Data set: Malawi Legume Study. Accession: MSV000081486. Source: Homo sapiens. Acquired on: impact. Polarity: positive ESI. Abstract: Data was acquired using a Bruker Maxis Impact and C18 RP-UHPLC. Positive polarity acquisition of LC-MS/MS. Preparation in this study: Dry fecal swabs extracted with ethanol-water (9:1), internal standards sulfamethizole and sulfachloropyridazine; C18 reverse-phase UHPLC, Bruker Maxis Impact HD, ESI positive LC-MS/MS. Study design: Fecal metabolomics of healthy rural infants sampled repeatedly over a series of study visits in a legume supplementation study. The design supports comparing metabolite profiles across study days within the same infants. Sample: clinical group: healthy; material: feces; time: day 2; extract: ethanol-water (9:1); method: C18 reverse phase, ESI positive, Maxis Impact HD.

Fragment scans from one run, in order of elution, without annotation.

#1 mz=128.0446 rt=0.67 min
strong (>30%): 128.0446
medium (5-30%): 79.0542 82.0638 86.9651 107.0213 109.0300 125.0630
weak (<5%): 82.0507 86.9895 110.0577

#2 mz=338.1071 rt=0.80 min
strong (>30%): 189.0688 323.1098 338.1080
medium (5-30%): 143.0657 144.9909 160.0454 185.1003 190.0605 191.0837 224.0744 264.0669 273.9422 295.1078 296.8459 308.8871 313.1024 323.0137 324.1075

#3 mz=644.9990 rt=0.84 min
strong (>30%): 122.0630 185.0534 262.9747 325.9564 332.1493 371.7812 394.9091 428.8712 436.0979 442.3726 444.4134 465.9807 472.8445 517.1886 559.9136 600.0032 601.0163 641.5023

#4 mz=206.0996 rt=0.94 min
strong (>30%): 146.0603 188.0699
medium (5-30%): 117.0557 118.0641 144.0803 159.0897 189.0717 206.0994
weak (<5%): 119.0665 178.0322

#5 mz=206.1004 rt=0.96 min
strong (>30%): 146.0583 188.0712
medium (5-30%): 118.0652 132.0767 143.0723 144.0793 147.0567 159.0927
weak (<5%): 129.0985 131.0701 140.9940 163.0037 163.0725 189.0756

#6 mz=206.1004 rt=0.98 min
strong (>30%): 188.0703
medium (5-30%): 118.0638 143.0724 144.0800 146.0594 159.0899 170.0648 189.0742
weak (<5%): 105.0317 132.0792 147.0651 160.0989 185.0652 190.0747

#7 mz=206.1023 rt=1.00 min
strong (>30%): 146.0599 188.0717
medium (5-30%): 143.0712 144.0771 159.0903 170.0625 189.0781
weak (<5%): 105.0322 115.0534 118.0649 132.0842 206.1025

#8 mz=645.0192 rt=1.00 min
strong (>30%): 186.0339 194.8789 285.0259 300.9985 322.9876 368.8861 375.3708 400.4804 429.0262 449.8776 454.0409 487.0901 509.2755 515.1978 557.1687 603.6414 618.5259 643.5012

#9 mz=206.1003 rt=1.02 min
strong (>30%): 146.0597 188.0721
medium (5-30%): 118.0656 132.0836 144.0785 170.0577 189.0701
weak (<5%): 105.0349 111.0444 143.0741 156.0707

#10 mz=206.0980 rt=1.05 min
strong (>30%): 146.0608 188.0701
medium (5-30%): 118.0637 125.0187 132.0807 144.0824 147.0611 149.0073 159.0846 160.0945 170.0579 189.0761
weak (<5%): 95.0506 129.0528 130.0632 132.0658 137.0543 146.0246

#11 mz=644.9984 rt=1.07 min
strong (>30%): 140.9844 208.9387 293.1764 314.9936 322.9062 340.9751 355.4229 382.0378 395.3637 399.9325 402.0081 450.6800 493.0131 497.1499 510.7990 522.9087 606.0377 643.0790

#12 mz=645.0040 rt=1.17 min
strong (>30%): 83.0239 138.0538 284.0139 287.0620 336.0294 353.1824 372.1153 402.2928 408.0496 435.4704 446.7637 446.9030 449.5170 452.0620 508.8298 567.8605 576.7762 613.9099

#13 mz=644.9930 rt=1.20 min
strong (>30%): 305.0646 351.8812 362.0500 380.9083 399.9508 414.9197 479.1809 483.4923 485.8943 491.8476 494.3680 500.2678 516.8991 522.8901 564.9933 587.8723 588.1481 602.0612

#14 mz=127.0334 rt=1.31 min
strong (>30%): 84.9598 102.9700
medium (5-30%): 82.0641 83.9782 84.0467 85.9623 98.9587 109.0452 114.0451 117.0132 120.9815

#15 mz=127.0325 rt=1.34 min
strong (>30%): 84.9595 86.9553 102.9697
medium (5-30%): 85.9640

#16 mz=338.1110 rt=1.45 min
strong (>30%): 338.1079
medium (5-30%): 103.8608 181.0462 194.0989 197.0480 210.0416 219.0622 220.0343 229.0368 236.0138 250.8965 253.1493 260.7447 289.9592 304.0082 331.2166 336.1399 336.2427

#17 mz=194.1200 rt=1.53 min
strong (>30%): 194.1185
medium (5-30%): 81.0680 107.0710 117.9991 134.9866 135.0421 136.9962 149.0055 150.9394 151.1118 153.0416 153.9453 167.0310 170.9631 170.9833 172.9529 179.0158 187.0487

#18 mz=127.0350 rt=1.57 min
strong (>30%): 84.9590 127.0385
medium (5-30%): 82.0650 83.0511 86.0651 102.9751 110.0604 111.9961 117.9353 120.9843 124.0311

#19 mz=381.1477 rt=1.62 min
strong (>30%): 215.0795 230.0956 336.1281 364.1295 365.1336
medium (5-30%): 134.0560 185.0740 187.0944 190.0859 197.0689 203.0673 214.9593 229.0105 231.1176 254.0166 308.1034 337.1349 373.8682

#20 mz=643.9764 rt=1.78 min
strong (>30%): 206.0938 215.9078 289.1955 300.8123 312.9578 334.9371 375.9934 408.7696 443.9835 477.8988 493.8177 501.9695 502.9239 506.8329 548.9800 551.1487 554.2405 612.1573

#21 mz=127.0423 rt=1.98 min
strong (>30%): 84.9585
medium (5-30%): 81.0321 102.9705 108.0416 109.0286

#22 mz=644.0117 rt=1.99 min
strong (>30%): 644.0145
medium (5-30%): 317.9177 340.3790 397.8820 404.9893 411.9579 416.9078 417.1660 442.9238 453.2328 465.4824 552.6844 563.9507 573.0483 588.5885 605.5283 641.0222 642.2925

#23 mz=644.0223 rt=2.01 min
strong (>30%): 644.0161
medium (5-30%): 259.0184 267.9865 316.1271 338.1191 357.0596 368.9862 391.9736 401.0838 516.4066 520.9866 545.4988
weak (<5%): 125.0335 140.9846 325.0370 335.9952 410.2881 532.5161

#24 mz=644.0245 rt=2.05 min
strong (>30%): 202.9743 212.9187 273.0335 297.7270 301.8009 356.9359 381.0318 400.9792 404.9455 440.0107 446.8786 466.9786 492.9293 531.6887 548.1332 573.8475 607.8970 608.5046

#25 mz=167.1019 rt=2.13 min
strong (>30%): 84.9606 102.9719 143.9974
medium (5-30%): 120.9821 124.0863 125.9874 133.1026 143.9725 155.0235 165.0021
weak (<5%): 162.0049

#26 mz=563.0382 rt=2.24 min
strong (>30%): 293.0144
medium (5-30%): 180.0827 270.0246 292.9420 294.0149 295.0101 311.0192 391.9845 539.0252
weak (<5%): 248.9321 287.9505 292.9048 404.4966 414.5092 451.1530 482.0968 493.5523 510.0527

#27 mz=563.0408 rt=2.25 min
strong (>30%): 293.0139
medium (5-30%): 271.0412 294.0150 295.0067 310.9872 311.0168 363.0115 448.0537 511.9804
weak (<5%): 188.9941 216.1429 317.9865 406.0269 428.0558 475.4883 480.4996 504.0037 518.9985

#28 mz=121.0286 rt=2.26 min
strong (>30%): 121.0284
medium (5-30%): 96.9937 98.9827 102.0136

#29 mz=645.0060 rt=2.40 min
strong (>30%): 190.9771 217.9263 268.9272 303.1909 323.0646 385.9576 388.9157 408.3437 416.8208 510.0211 512.9882 530.3757 537.2896 573.1151 627.5616 635.8851 643.3141 644.9977

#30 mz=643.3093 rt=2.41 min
strong (>30%): 270.9816 313.9485 331.1518 332.0831 367.3068 405.9001 449.0727 461.8930 469.0233 470.7732 480.7175 514.5083 518.5971 519.5958 557.4644 596.8043 622.0157 643.3134
